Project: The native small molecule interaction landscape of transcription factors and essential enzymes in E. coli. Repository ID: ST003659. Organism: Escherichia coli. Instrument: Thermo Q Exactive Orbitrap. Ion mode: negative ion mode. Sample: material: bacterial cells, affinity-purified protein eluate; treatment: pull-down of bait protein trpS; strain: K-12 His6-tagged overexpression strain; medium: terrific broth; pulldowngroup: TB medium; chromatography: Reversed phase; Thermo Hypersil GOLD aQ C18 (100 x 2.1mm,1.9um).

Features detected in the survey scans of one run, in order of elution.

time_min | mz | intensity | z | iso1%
4.69 | 149.096 | 1.3e4 | - | -
4.71 | 165.058 | 1.2e5 | - | -
4.71 | 283.191 | 1.5e4 | - | -
4.71 | 201.149 | 1.4e4 | - | -
4.73 | 391.197 | 2.7e4 | - | -
4.73 | 190.980 | 2.0e4 | - | -
4.73 | 226.108 | 1.8e4 | - | -
4.73 | 107.016 | 1.4e4 | - | -
4.73 | 210.040 | 1.2e4 | - | -
4.73 | 141.029 | 1.2e4 | - | -
4.75 | 125.899 | 1.0e5 | - | -
4.75 | 155.946 | 5.9e4 | - | -
4.75 | 156.943 | 3.5e4 | - | -
4.75 | 359.171 | 2.4e4 | - | -
4.75 | 186.981 | 2.3e4 | - | -
4.75 | 176.894 | 1.7e4 | - | -
4.75 | 307.139 | 1.5e4 | - | -
4.75 | 305.124 | 1.3e4 | - | -
4.77 | 182.008 | 3.9e4 | - | -
4.77 | 131.053 | 1.7e4 | - | -
4.77 | 150.063 | 1.6e4 | - | -
4.77 | 198.936 | 1.2e4 | - | -
4.80 | 193.099 | 1.1e5 | - | -
4.80 | 167.107 | 1.6e4 | - | -
4.80 | 211.060 | 1.5e4 | - | -
4.80 | 242.103 | 1.4e4 | - | -
4.82 | 285.207 | 3.2e4 | - | -
4.82 | 225.185 | 1.8e4 | - | -
4.84 | 149.063 | 2.7e4 | - | -
4.84 | 162.981 | 1.5e4 | - | -
4.84 | 247.170 | 1.5e4 | - | -
4.84 | 350.839 | 1.5e4 | - | -
4.86 | 355.340 | 1.6e4 | - | -
4.88 | 327.145 | 1.7e4 | - | -
4.88 | 330.308 | 1.6e4 | - | -
4.88 | 154.964 | 1.5e4 | - | -
4.88 | 1381.968 | 1.2e4 | - | -
4.90 | 135.047 | 2.1e4 | - | -
4.90 | 285.098 | 1.5e4 | - | -
4.90 | 249.097 | 1.5e4 | - | -
